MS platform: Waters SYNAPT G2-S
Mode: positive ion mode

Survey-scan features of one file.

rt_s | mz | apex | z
291 | 640.0547 | 1.1e3 | -
291 | 708.3509 | 9.9e2 | -
291 | 192.9291 | 4.8e2 | -
291 | 213.9223 | 4.1e2 | -
291 | 217.8862 | 3.4e2 | -
294 | 195.0993 | 2.8e3 | -
294 | 245.8944 | 2.0e3 | -
294 | 290.8582 | 1.3e3 | -
294 | 664.3399 | 1.0e3 | -
294 | 512.9090 | 6.5e2 | -
294 | 111.9685 | 5.8e2 | -
294 | 135.9924 | 5.0e2 | -
294 | 103.9560 | 4.2e2 | -
294 | 545.2837 | 4.1e2 | -
294 | 696.3395 | 2.8e2 | -
298 | 136.9219 | 1.4e3 | -
298 | 767.1410 | 1.1e3 | 2
298 | 114.9713 | 1.1e3 | -
298 | 197.9160 | 7.7e2 | -
298 | 493.2612 | 7.7e2 | -
298 | 790.2596 | 4.2e2 | -
298 | 138.9650 | 4.1e2 | -
298 | 125.9726 | 3.4e2 | -
303 | 195.9123 | 5.6e3 | -
303 | 139.9881 | 4.1e3 | -
303 | 405.2447 | 3.8e3 | -
303 | 112.9561 | 1.9e3 | -
303 | 767.3967 | 1.2e3 | -
303 | 102.0133 | 8.3e2 | -
303 | 215.8897 | 6.3e2 | -
303 | 211.0959 | 3.9e2 | -
303 | 266.9144 | 3.5e2 | -
303 | 841.2359 | 3.0e2 | -
306 | 523.3072 | 2.6e3 | -
306 | 229.1416 | 2.5e3 | -
306 | 236.9390 | 1.7e3 | -
306 | 142.9664 | 8.9e2 | -
306 | 270.9087 | 4.3e2 | -
306 | 237.9375 | 4.2e2 | -
306 | 331.8853 | 4.1e2 | -
306 | 108.9616 | 3.2e2 | -
306 | 279.8639 | 3.2e2 | -
306 | 201.8875 | 2.4e2 | -
311 | 167.9174 | 1.9e3 | -
311 | 220.1126 | 5.0e2 | -
311 | 140.9957 | 4.9e2 | -
311 | 144.9821 | 4.1e2 | -
311 | 133.0638 | 3.5e2 | -
314 | 517.7708 | 3.5e3 | -
314 | 473.2575 | 2.2e3 | -
314 | 690.3550 | 1.3e3 | -
314 | 124.9559 | 5.9e2 | -
314 | 102.9546 | 5.4e2 | -
314 | 179.9173 | 5.2e2 | -
314 | 193.9287 | 5.0e2 | -
314 | 199.1806 | 4.5e2 | -
314 | 701.8071 | 3.8e2 | -
314 | 177.1271 | 3.2e2 | -
314 | 132.9539 | 2.5e2 | -
319 | 190.9332 | 5.8e3 | -
319 | 208.9438 | 2.6e3 | -
319 | 141.9588 | 1.3e3 | -
319 | 270.8899 | 1.2e3 | -
319 | 771.2809 | 1.0e3 | -
319 | 406.2490 | 1.0e3 | -
319 | 524.3108 | 5.3e2 | -
323 | 137.9877 | 6.2e3 | -
323 | 268.9103 | 4.1e3 | 1
323 | 115.9643 | 2.9e3 | -
323 | 191.9404 | 2.1e3 | -
323 | 218.9282 | 1.9e3 | -
323 | 250.8996 | 1.3e3 | -
323 | 150.9147 | 5.3e2 | -
323 | 822.2550 | 5.1e2 | -
323 | 188.9385 | 5.1e2 | -
323 | 641.3663 | 5.0e2 | -
323 | 213.8894 | 4.6e2 | -
323 | 811.2717 | 4.1e2 | -
326 | 141.9834 | 1.9e3 | -
326 | 684.3581 | 1.3e3 | -
326 | 291.8586 | 3.8e2 | -
326 | 839.2235 | 3.0e2 | -
331 | 130.9666 | 2.0e3 | -
331 | 158.9616 | 1.4e3 | -
331 | 821.0208 | 1.1e3 | -
331 | 177.9486 | 1.1e3 | -
331 | 247.8902 | 5.1e2 | -
334 | 156.8902 | 1.0e3 | -
334 | 798.2473 | 4.4e2 | -
339 | 233.0786 | 3.7e3 | -
339 | 771.2907 | 3.5e3 | -
339 | 117.9349 | 1.2e3 | -
355 | 819.9087 | 5.8e3 | -
360 | 657.8294 | 6.0e3 | -
360 | 831.4107 | 4.7e3 | -
364 | 784.3996 | 4.6e3 | -
364 | 766.3850 | 4.5e3 | -
369 | 832.4238 | 5.5e3 | -
378 | 849.0130 | 4.8e3 | -
382 | 848.8880 | 5.1e3 | -
